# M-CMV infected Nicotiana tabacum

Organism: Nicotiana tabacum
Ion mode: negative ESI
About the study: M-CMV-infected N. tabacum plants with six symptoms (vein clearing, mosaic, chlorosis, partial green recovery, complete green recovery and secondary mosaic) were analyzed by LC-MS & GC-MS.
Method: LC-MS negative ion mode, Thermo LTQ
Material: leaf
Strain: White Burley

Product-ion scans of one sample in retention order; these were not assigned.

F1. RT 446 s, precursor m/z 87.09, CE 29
mz	rel. int.
86.77	1.000
85.91	0.071

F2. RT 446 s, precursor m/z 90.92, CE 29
mz	rel. int.
90.73	1.000
71.00	0.001

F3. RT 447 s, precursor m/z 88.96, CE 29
mz	rel. int.
88.76	1.000
87.82	0.066

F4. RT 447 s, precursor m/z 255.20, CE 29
mz	rel. int.
255.24	1.000
242.37	0.158
237.28	0.152
211.11	0.124
209.70	0.071
195.19	0.062
239.89	0.061
142.88	0.058
234.25	0.057
174.07	0.051
246.62	0.049
193.15	0.045
223.91	0.042
240.78	0.039
230.84	0.034
222.02	0.033
193.80	0.033
227.14	0.032

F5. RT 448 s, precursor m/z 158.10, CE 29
mz	rel. int.
157.95	1.000
112.73	0.027
138.94	0.021
96.85	0.011
110.97	0.010
128.87	0.009
129.85	0.006
140.92	0.005

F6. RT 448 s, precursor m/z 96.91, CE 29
mz	rel. int.
96.77	1.000
52.80	0.037

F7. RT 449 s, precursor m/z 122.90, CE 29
mz	rel. int.
122.82	1.000
59.60	0.115
104.74	0.099
93.79	0.046
77.78	0.038
103.86	0.038
96.07	0.012
89.89	0.009
101.96	0.006

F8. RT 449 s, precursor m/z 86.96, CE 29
mz	rel. int.
86.71	1.000
85.98	0.202

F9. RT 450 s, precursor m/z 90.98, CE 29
mz	rel. int.
90.87	1.000
88.88	0.026
70.79	0.013

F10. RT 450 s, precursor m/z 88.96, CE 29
mz	rel. int.
88.85	1.000
87.99	0.107
